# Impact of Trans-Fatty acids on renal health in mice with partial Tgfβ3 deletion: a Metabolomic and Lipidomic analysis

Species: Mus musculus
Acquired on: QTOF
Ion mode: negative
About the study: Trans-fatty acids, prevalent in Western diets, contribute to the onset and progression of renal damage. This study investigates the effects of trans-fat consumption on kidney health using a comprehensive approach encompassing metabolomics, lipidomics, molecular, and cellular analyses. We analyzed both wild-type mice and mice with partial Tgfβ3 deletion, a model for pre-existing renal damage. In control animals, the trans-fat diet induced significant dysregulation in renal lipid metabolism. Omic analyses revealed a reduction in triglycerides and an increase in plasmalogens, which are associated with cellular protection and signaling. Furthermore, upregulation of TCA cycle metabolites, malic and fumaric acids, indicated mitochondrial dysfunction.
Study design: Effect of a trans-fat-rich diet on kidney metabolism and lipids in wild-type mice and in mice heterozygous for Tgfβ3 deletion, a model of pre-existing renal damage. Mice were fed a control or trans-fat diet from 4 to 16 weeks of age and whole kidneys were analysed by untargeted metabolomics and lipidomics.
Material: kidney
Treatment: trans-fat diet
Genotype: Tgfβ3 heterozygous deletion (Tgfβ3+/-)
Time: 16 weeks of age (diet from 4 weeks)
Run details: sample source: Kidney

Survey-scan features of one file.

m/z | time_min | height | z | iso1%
170.912 | 32.71 | 9.7e2 | - | -
372.901 | 32.73 | 3.2e3 | - | -
164.928 | 32.73 | 3.2e3 | - | -
191.947 | 32.73 | 3.2e3 | - | -
227.072 | 32.73 | 2.8e3 | - | -
508.876 | 32.73 | 2.7e3 | - | -
576.862 | 32.73 | 2.5e3 | - | -
160.989 | 32.73 | 2.4e3 | - | -
206.973 | 32.73 | 2.2e3 | - | -
166.994 | 32.73 | 2.1e3 | - | -
148.955 | 32.73 | 2.0e3 | - | -
356.924 | 32.73 | 1.9e3 | - | -
644.850 | 32.73 | 1.9e3 | - | -
162.983 | 32.73 | 1.8e3 | - | -
120.938 | 32.73 | 1.7e3 | - | -
605.160 | 32.73 | 1.5e3 | - | -
136.863 | 32.73 | 1.5e3 | - | -
178.952 | 32.73 | 1.5e3 | - | -
123.005 | 32.73 | 1.4e3 | - | -
712.836 | 32.73 | 1.4e3 | - | -
256.894 | 32.73 | 1.4e3 | - | -
134.960 | 32.73 | 1.3e3 | - | -
166.924 | 32.73 | 1.2e3 | - | -
780.822 | 32.73 | 1.1e3 | - | -
297.152 | 32.73 | 1.1e3 | - | -
116.929 | 32.73 | 1.1e3 | - | -
94.918 | 32.73 | 9.1e2 | - | -
122.932 | 32.73 | 8.9e2 | - | -
526.976 | 32.73 | 8.5e2 | - | -
888.939 | 32.75 | 2.8e3 | - | -
938.935 | 32.75 | 2.6e3 | - | -
788.947 | 32.75 | 2.1e3 | - | -
738.951 | 32.75 | 1.9e3 | - | -
1038.929 | 32.75 | 1.7e3 | - | -
423.125 | 32.75 | 1.5e3 | - | -
149.005 | 32.75 | 1.3e3 | - | -
513.136 | 32.75 | 1.0e3 | - | -
147.010 | 32.75 | 9.2e2 | - | -
1062.926 | 32.75 | 9.2e2 | - | -
1050.938 | 32.75 | 9.1e2 | - | -
104.961 | 32.75 | 8.9e2 | - | -
375.124 | 32.75 | 8.8e2 | - | -
393.115 | 32.76 | 2.2e3 | - | -
466.035 | 32.76 | 1.8e3 | - | -
165.979 | 32.76 | 1.8e3 | - | -
543.147 | 32.76 | 1.6e3 | - | -
128.878 | 32.76 | 1.4e3 | - | -
456.007 | 32.76 | 1.4e3 | - | -
746.964 | 32.76 | 1.2e3 | - | -
98.939 | 32.76 | 1.2e3 | - | -
425.064 | 32.76 | 1.2e3 | - | -
213.015 | 32.76 | 9.9e2 | - | -
129.937 | 32.76 | 9.7e2 | - | -
126.881 | 32.78 | 2.4e3 | - | -
838.944 | 32.78 | 2.2e3 | - | -
988.932 | 32.78 | 2.2e3 | - | -
383.982 | 32.78 | 2.0e3 | 1 | 40
1088.926 | 32.78 | 1.4e3 | - | -
588.963 | 32.78 | 1.3e3 | - | -
1012.930 | 32.78 | 1.0e3 | - | -
646.969 | 32.78 | 9.2e2 | - | -
110.980 | 32.80 | 3.2e3 | - | -
446.905 | 32.80 | 3.0e3 | - | -
127.870 | 32.80 | 2.5e3 | - | -
688.955 | 32.80 | 1.7e3 | - | -
294.982 | 32.80 | 1.4e3 | - | -
353.200 | 32.80 | 1.3e3 | - | -
307.856 | 32.80 | 1.3e3 | - | -
420.841 | 32.80 | 1.2e3 | - | -
990.943 | 32.80 | 1.2e3 | - | -
172.990 | 32.80 | 1.2e3 | - | -
309.963 | 32.80 | 1.0e3 | - | -
178.994 | 32.80 | 1.0e3 | - | -
540.972 | 32.80 | 1.0e3 | - | -
338.986 | 32.80 | 9.5e2 | - | -
458.003 | 32.80 | 9.5e2 | - | -
1090.939 | 32.80 | 9.0e2 | - | -
846.955 | 32.81 | 1.3e3 | - | -
118.980 | 32.81 | 1.2e3 | - | -
786.840 | 32.81 | 1.2e3 | - | -
312.172 | 32.81 | 9.2e2 | - | -
365.888 | 32.81 | 9.1e2 | - | -
538.971 | 32.81 | 8.9e2 | - | -
269.130 | 32.81 | 8.7e2 | - | -
129.976 | 32.83 | 2.3e3 | - | -
135.903 | 32.83 | 2.1e3 | - | -
352.854 | 32.83 | 1.6e3 | - | -
1040.940 | 32.83 | 1.0e3 | - | -
154.992 | 32.85 | 2.0e3 | - | -
220.984 | 32.85 | 1.4e3 | - | -
606.968 | 32.85 | 1.0e3 | - | -
996.947 | 32.85 | 9.6e2 | - | -
690.963 | 32.85 | 9.0e2 | - | -
270.981 | 32.85 | 8.6e2 | - | -
113.989 | 32.85 | 8.5e2 | - | -
239.066 | 32.86 | 2.1e3 | - | -
512.971 | 32.86 | 2.0e3 | - | -
696.967 | 32.86 | 1.2e3 | - | -
854.826 | 32.86 | 1.1e3 | - | -
254.925 | 32.86 | 1.0e3 | - | -
